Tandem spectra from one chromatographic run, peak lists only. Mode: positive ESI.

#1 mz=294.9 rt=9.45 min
159.0:100 227.0:63 160.1:20 228.0:14 257.2:11 91.0:11 293.1:10 254.9:8 229.0:7 95.5:7 180.1:7 185.1:7 279.2:6 253.0:6 158.9:6 197.1:6 236.9:6 217.0:6 195.0:6 233.1:6 232.9:5 258.2:5 203.9:5 293.2:5 58.8:5 199.0:5 277.2:5 295.1:5 79.7:5 109.1:5 183.0:5 232.5:5 162.9:5 295.1:5 160.0:5 200.9:5

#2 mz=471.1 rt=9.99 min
471.1:100 172.1:17 116.1:9 286.0:7 128.1:5 288.0:5 471.3:5 67.2:4 277.7:3 351.1:3 227.0:3 469.4:3 265.8:3 471.3:3 173.1:3 469.4:3 269.0:3 467.8:3 208.1:3 287.0:3 402.8:3 471.0:3 211.0:3 268.0:3 288.9:3 382.1:3 470.9:3 117.1:2 264.9:2 426.1:2 418.0:2 443.7:2 396.2:2 469.3:2 471.5:2

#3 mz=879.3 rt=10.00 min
471.1:100 473.1:58 472.1:19 226.9:12 475.1:11 172.1:9 474.1:9 173.1:8 286.0:8 268.0:8 362.9:6 566.9:5 132.0:5 702.9:5 353.1:5 270.0:5 288.0:5 264.9:4 299.0:4 400.9:4 116.0:4 448.9:4 263.3:4 159.0:4 269.9:4 470.4:4 660.8:4 271.0:4 287.0:4 430.2:4 430.9:4 563.9:4 269.0:3 478.3:3

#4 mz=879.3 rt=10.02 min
471.1:100 473.1:41 472.1:30 226.9:22 172.1:19 475.1:14 159.0:11 474.1:8 566.9:8 116.1:8 243.9:8 336.9:8 420.9:7 143.6:7 286.0:6 624.8:6 448.1:6 162.1:6 374.9:6 746.9:6 113.3:6 320.9:6 379.9:6 285.0:5 288.9:5 362.9:4 430.9:4

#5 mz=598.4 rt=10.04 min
598.4:100 430.9:17 566.9:13 227.0:13 595.9:11 159.0:9 243.9:9 424.9:8 447.9:7 498.9:7 556.9:7 588.4:7 566.9:7 161.0:6 513.4:6 422.9:6 437.8:6 569.3:6 309.0:6 587.9:6 108.0:6 298.9:6 596.3:6 596.4:6 306.9:6 494.8:5 235.1:5 408.7:5 533.3:5 593.4:5 190.6:5 265.2:5 472.9:5 362.9:4

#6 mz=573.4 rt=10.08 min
573.4:100 336.9:63 220.9:61 565.4:58 232.1:54 406.8:54 188.6:52 242.9:52 390.9:51 573.4:42 226.9:34

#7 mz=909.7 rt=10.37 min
227.0:100 909.6:36 362.9:30 634.9:27 498.9:23 702.9:19 430.9:15 566.9:15 770.9:15 159.0:13 838.8:10 498.9:10 355.1:9 887.8:9 294.9:9 906.8:8 230.0:8 692.8:8 635.9:8 488.9:8 855.8:8 506.8:7 110.9:7 665.9:7 771.8:7 840.4:7 841.8:7 438.2:7 621.1:7 343.9:7 369.0:7 393.0:7 663.9:7 783.3:7 646.8:6 567.9:6

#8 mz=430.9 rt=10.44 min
227.0:100 159.0:17 362.9:9 45.3:7 429.2:6 160.0:6 172.1:6 229.0:6 363.0:6 293.2:5 324.3:5 202.1:5 91.0:5 258.5:5 228.0:5 227.1:4 331.1:4 391.0:4 428.3:4 428.3:4 431.2:4

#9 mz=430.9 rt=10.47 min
227.0:100 159.0:16 362.9:12 294.9:10 261.1:6 429.3:6 149.5:5 80.6:5 228.0:5 149.1:5 281.1:5 431.3:5 195.0:4 184.9:4 209.1:4 50.9:4 318.3:4 56.6:4 431.2:4

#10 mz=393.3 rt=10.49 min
393.3:100 393.2:18 159.0:4 179.0:4 349.1:4 226.9:4 325.2:4

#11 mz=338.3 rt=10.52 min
338.3:100 321.3:16 304.3:13 303.3:11 111.1:11 123.1:10 142.1:10 198.2:10 97.1:9 92.6:8 240.2:8 149.1:7 153.2:6 109.1:6 151.2:6 199.2:6 336.2:6 116.1:5 226.2:5 254.3:5 165.2:5 135.1:5 139.1:5 205.1:5 296.3:5 256.1:5 338.1:5 338.2:5 114.1:5 212.2:5 323.3:4 156.1:4 235.2:4 251.2:4 268.3:4 144.0:4

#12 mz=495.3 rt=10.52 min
495.3:100 226.9:53 294.9:15 159.0:14 362.9:13 172.1:10 258.8:10 164.2:9 273.3:9 290.7:9 495.6:9 379.8:9 425.2:9 483.2:8 493.2:8 293.0:8 71.9:8 123.5:7 477.8:7 495.1:7 359.1:7 493.3:5

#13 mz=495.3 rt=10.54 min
495.3:100 227.0:21 362.9:7 159.0:5 455.1:3 430.9:2 226.8:2 279.1:2 294.9:2 426.8:2 200.8:2 410.1:2 477.0:2 383.2:2 227.0:2 413.3:1 493.2:1 312.0:1 322.9:1 363.9:1 495.6:1 154.9:1 169.9:1 371.1:1 489.3:1 415.2:1 253.1:1 351.5:1 431.4:1 437.7:1 495.4:1 381.3:1 289.9:1 422.9:1

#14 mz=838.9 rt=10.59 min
227.0:100 566.9:60 702.9:55 430.9:47 634.9:43 362.9:28 159.0:20 294.9:16 498.9:15 431.9:13 838.7:11 626.8:11 703.9:10 838.9:10 494.8:10 568.9:9 201.0:9 770.9:9 260.9:8 108.6:8 499.0:8 123.3:8 379.9:7 569.9:7 635.9:7 172.1:7 229.0:7 707.8:7 228.0:7 432.9:7 772.8:7 242.9:6 365.1:6 364.9:6 420.9:6 428.2:6

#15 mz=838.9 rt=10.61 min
227.0:100 159.0:29 430.9:27 566.9:21 362.9:20 702.9:19 770.9:13 372.0:12 838.9:12 296.9:11 498.9:10 79.9:9 634.9:9 704.9:8 227.3:8 246.4:8 568.9:7 227.9:7 507.2:7 651.9:7 706.3:7 430.6:7 703.9:6 101.4:6 635.1:6 718.9:6 137.4:6 499.0:6 294.9:5 635.9:4

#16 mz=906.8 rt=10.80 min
227.0:100 702.9:49 634.9:40 770.9:36 362.9:30 430.9:22 159.0:20 498.9:18 228.0:13 906.8:12 566.9:11 294.9:10 431.9:10 505.9:10 158.9:9 160.9:8 435.4:8 716.9:8 768.8:8 188.7:7 525.8:7 235.1:7 635.9:7 773.0:7 53.9:7 161.0:7 700.8:7 704.9:7 695.9:7 804.9:7 420.9:6 706.8:6 284.9:6 464.9:6 475.3:6 229.0:5

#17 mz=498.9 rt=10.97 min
227.0:100 362.9:35 159.0:22 228.0:8 80.8:7 227.3:7 457.1:7 294.9:7 80.4:6 172.4:6 91.0:6 244.0:6 364.9:6 495.6:6 92.0:6 298.9:6 495.8:6 496.3:6 153.9:6 226.6:6 454.3:6 226.4:5 253.9:5 297.0:5 160.0:5 430.9:4

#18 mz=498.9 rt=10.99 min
227.0:100 362.9:25 159.0:16 430.9:11 294.9:10 228.0:8 121.5:8 229.0:7 227.0:6 303.2:6 252.9:5 427.9:5 435.2:5 255.2:5 216.9:5 206.9:5 363.9:5 406.9:5 182.7:5 364.3:5 495.6:5 498.9:5 91.0:4 273.1:4

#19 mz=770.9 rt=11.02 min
227.0:100 498.9:71 430.9:43 362.9:38 566.9:35 159.0:33 634.9:25 702.9:22 499.9:15 568.9:11 228.0:8 567.9:8 364.9:8 227.9:8 431.2:7 371.2:6 753.5:6 692.8:6 768.7:6 293.5:6 635.9:6 638.9:6 634.7:6 263.1:6 701.8:6 363.0:5 703.9:5 217.1:5 191.7:5 498.0:5 416.2:5 446.9:5 770.8:5 638.1:5 307.8:4 339.1:4

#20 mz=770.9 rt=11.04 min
227.0:100 430.9:82 566.9:69 498.9:67 634.9:65 362.9:60 159.0:50 702.9:29 363.9:18 294.9:17 499.9:12 567.9:12 770.9:12 226.9:9 196.5:8 222.2:8 102.2:8 637.8:8 640.9:8 515.9:7 325.9:7 226.9:7 336.3:7 447.0:7 494.1:6 699.5:6 442.9:6 706.9:6 228.0:6 462.4:6 500.9:6 558.9:6 766.5:6 266.0:6 420.9:6 770.5:6

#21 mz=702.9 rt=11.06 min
430.9:100 227.0:82 362.9:56 498.9:39 159.0:38 566.9:26 431.9:19 634.9:14 228.0:13 702.9:11 499.9:9 434.0:8 107.0:7 294.9:7 559.8:6 130.6:6 223.1:6 365.0:6 659.5:6 347.2:6 340.9:5 391.9:5 567.9:5 289.9:5 634.8:5 290.9:5 699.8:5 401.5:5 701.0:5 433.9:5 148.6:4 372.4:4 390.9:4 699.6:4 229.0:4 301.2:4

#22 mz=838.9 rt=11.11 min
226.9:100 702.9:69 566.9:59 430.9:58 159.0:29 634.9:25 362.9:22 770.8:20 498.9:12 228.0:9 838.8:8 363.9:8 287.2:7 635.9:7 838.6:7 420.9:6 229.0:6 804.9:6 551.0:6 496.9:5 567.9:5 839.1:5 648.8:5 772.3:5 178.2:5 190.9:5 198.0:5 266.0:5 573.8:5 106.9:5 303.0:5 334.1:5 294.9:5 568.9:5 838.5:5 431.9:4

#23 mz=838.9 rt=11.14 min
226.9:100 566.9:58 702.9:56 430.9:42 634.9:41 362.9:36 159.0:20 498.9:15 635.9:14 228.0:13 770.8:11 363.9:11 838.8:10 838.5:9 218.9:8 567.9:8 91.0:7 641.8:7 501.0:7 838.7:7 353.1:7 498.8:7 186.3:7 515.9:7 201.0:6 229.0:6 229.0:6 311.9:6 327.1:6 118.8:6 242.9:6 771.9:6 294.9:6 364.9:6 570.9:6 121.0:6

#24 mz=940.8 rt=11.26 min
227.0:100 566.9:17 362.9:16 872.9:16 940.8:15 430.9:13 446.9:12 311.9:12 888.3:12 159.0:11 422.9:10 686.7:9 831.9:9 260.9:9 817.2:9 159.0:9 448.9:9 656.5:8 780.7:8 808.9:8 874.0:8 894.3:8 845.8:8 771.9:8 937.7:8 770.8:8 294.9:7 447.9:7 940.7:7 906.8:7 498.9:6 634.9:6 702.9:6 838.8:5

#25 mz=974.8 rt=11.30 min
226.9:100 362.9:41 838.8:33 294.9:32 430.9:31 702.9:27 770.8:26 566.9:21 498.9:19 839.8:15 906.8:14 634.9:13 271.0:11 295.9:11 872.8:11 940.8:11 805.3:10 974.8:10 865.4:10 409.9:9 502.9:9 154.7:8 353.1:8 379.9:8 805.8:8 363.9:8 120.1:8 465.2:8 682.8:8 568.9:7 318.9:7 635.0:7 455.3:7 905.8:7 297.0:7 431.9:7

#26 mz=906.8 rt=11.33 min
227.0:100 362.9:38 430.9:29 498.9:22 159.0:20 770.9:20 702.9:18 906.6:18 566.9:16 634.9:16 838.8:11 228.0:9 567.9:9 488.9:7 839.8:7 383.0:7 772.9:6 216.2:6 300.2:6 840.9:6 288.9:6 636.9:6 269.0:5 432.9:5 567.5:5 635.9:5 418.9:5 379.9:5 499.9:5 705.0:5 808.9:5 906.9:5 294.9:5 299.8:5 368.9:5 451.2:5

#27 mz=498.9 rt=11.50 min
226.9:100 159.0:12 362.9:12 228.0:7 430.9:7 320.9:4 496.6:3 476.4:3 226.9:3 458.2:3 363.2:3 496.3:3 160.0:3 363.9:3 441.2:3 499.3:2 294.9:2

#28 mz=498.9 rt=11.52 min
226.9:100 362.9:21 159.0:14 294.9:10 430.9:10 229.0:10 217.9:8 228.0:8 499.3:7 209.3:7 429.3:6 488.7:6 173.9:6 297.0:5 455.3:5 497.4:5 203.0:5 496.3:5 496.3:5 175.0:5 230.9:4 363.9:4

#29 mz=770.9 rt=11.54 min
227.0:100 498.9:59 362.9:53 566.9:51 430.9:46 634.9:40 159.0:20 500.9:13 702.9:13 499.9:11 431.9:8 770.8:8 567.9:8 229.0:7 294.9:6 635.9:6 178.1:6 568.9:6 359.0:5 420.9:5 542.9:5 635.8:5 216.9:5 235.1:5 413.0:5 493.1:5 634.7:5 766.5:5 745.2:5 768.5:5 499.9:5 510.7:5 585.9:5 86.8:5 420.9:5 690.9:5

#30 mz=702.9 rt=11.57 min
227.0:100 430.9:91 362.9:33 159.0:33 498.9:18 566.9:15 294.9:14 702.9:14 431.9:10 499.9:9 634.9:8 567.9:7 363.9:7 229.0:6 694.8:5 286.7:5 129.0:5 369.2:5 429.9:4 480.9:4 431.8:4 672.4:4 59.7:4 337.0:4 633.0:4 253.4:4 394.9:4 633.3:4 431.0:4 79.7:4 242.9:4 396.0:4 430.7:4 121.9:4 241.0:4 356.9:4

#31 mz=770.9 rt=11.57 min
227.0:100 498.9:43 159.0:42 430.9:42 362.9:36 566.9:31 634.9:19 294.9:13 431.9:11 228.0:10 499.9:9 528.4:9 216.9:8 629.8:8 567.9:8 635.9:8 770.7:7 420.9:7 649.7:7 218.9:7 635.0:7 489.1:7 705.0:7 770.6:7 230.8:6 498.8:6 598.4:6 676.9:6 702.9:6 229.0:6 292.9:6 707.5:6 770.8:5 769.2:5

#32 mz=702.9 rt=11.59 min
226.9:100 430.9:88 362.9:35 498.9:29 159.0:28 566.9:20 357.2:7 544.9:7 634.9:7 499.9:6 62.3:6 121.1:6 117.3:5 428.9:5 58.7:5 556.8:5 294.9:5 693.9:5 158.7:5 227.6:5 364.9:5 567.9:4 432.9:4 363.9:4 702.9:4

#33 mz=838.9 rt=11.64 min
227.0:100 566.9:41 702.9:28 634.9:25 430.9:22 362.9:21 498.9:18 294.9:14 159.0:11 770.9:10 431.9:8 636.9:6 838.8:6 838.7:5 715.8:5 719.0:5 143.5:4 310.2:4 703.9:4 65.9:4 437.9:4 296.2:4 416.3:4 430.7:4 115.3:4 215.6:4 635.9:4 704.0:4 681.4:4 336.9:4 363.9:4 235.9:3 567.0:3 477.0:3 509.4:3 751.6:3

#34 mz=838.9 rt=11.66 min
227.0:100 566.9:71 702.9:48 634.9:41 430.9:32 498.9:27 770.9:20 362.9:17 159.0:15 567.9:11 242.9:10 636.9:10 294.9:10 704.9:9 838.8:8 398.7:8 635.9:8 220.2:7 703.9:7 230.9:6 282.0:6 51.6:6 540.9:6 229.4:6 638.9:6 165.0:6 305.9:6 771.7:6 378.3:6 771.9:6 704.0:6 251.0:5 500.9:5 637.0:5 772.9:5 838.6:5

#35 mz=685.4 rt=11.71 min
685.4:100 227.0:7 663.5:4 552.3:4 297.4:3 430.9:3 498.9:3 364.9:3 540.9:3 606.5:3 616.4:3 236.1:3 470.9:3 147.6:3 334.0:3 326.8:3 566.9:3 548.8:3 607.2:3 685.4:3 685.8:2 683.4:2 469.0:2

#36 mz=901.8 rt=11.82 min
227.0:100 362.9:33 566.9:26 634.9:21 702.9:20 430.9:19 159.0:18 422.9:13 567.9:11 294.9:11 760.8:11 770.9:11 336.9:10 838.9:10 235.1:9 363.9:8 500.9:8 703.9:8 776.8:8 524.9:8 219.1:7 834.3:7 216.9:7 241.1:7 246.8:7 499.9:7 550.8:7 732.8:7 478.8:7 873.6:7 295.9:7 556.9:7 635.9:7 420.9:7 527.9:7 771.9:7

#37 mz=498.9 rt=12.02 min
227.0:100 159.0:28 362.9:20 294.9:10 228.0:8 363.2:6 471.7:6 496.6:6 230.9:6 135.7:5 252.4:5 496.3:5 91.0:5 367.1:5 110.4:4 475.4:4 495.6:4 59.8:4 496.5:4 163.6:4 376.8:4 227.6:4 430.9:4

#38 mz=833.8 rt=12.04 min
227.0:100 362.9:35 702.9:35 430.9:29 498.9:29 294.9:18 566.9:15 159.0:11 552.0:11 634.9:10 770.9:10 692.5:8 54.3:8 221.6:8 499.9:8 567.9:8 833.5:8 60.3:7 590.9:7 626.9:7 363.9:7 490.1:7 658.0:7 760.8:7 447.9:7 806.8:7 291.7:7 360.8:7 624.8:7 352.9:6 767.8:6

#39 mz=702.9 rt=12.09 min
430.9:100 227.0:88 159.0:46 362.9:45 498.9:30 566.9:20 431.9:15 702.9:13 634.9:11 499.9:9 294.9:8 567.9:6 228.0:6 500.9:5 172.1:5 665.9:5 363.9:4 432.9:4 497.4:4 700.3:4 270.9:4 435.0:4 260.9:4 641.8:4 195.4:4 160.0:4 97.4:4 54.3:4 228.9:4 91.0:4 229.1:4 670.0:4 161.0:3 231.1:3 255.3:3 301.2:3

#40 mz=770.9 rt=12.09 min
226.9:100 498.9:43 362.9:32 430.9:24 566.9:22 159.0:21 634.9:12 500.9:11 294.9:9 702.9:8 141.0:7 499.0:7 363.9:6 770.9:6 363.0:6 435.1:6 128.6:5 499.9:5 56.2:5 160.0:5 119.6:5 362.8:5 375.6:5 377.5:5 502.9:5 191.7:5 459.3:5 465.2:5 312.0:5 567.9:5 770.7:5 382.3:4 592.8:4 627.4:4 706.9:4 228.0:4

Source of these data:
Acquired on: maXis
Preparation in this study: Compounds in DMSO at 10 mM, pooled from plate wells, analysed by LC-MS/MS on a maXis qTOF.
Extract: DMSO
Material: pooled drug library compounds in DMSO
Run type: standard
Data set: FDA(Selleckchemicals) NIHcollectionIandII
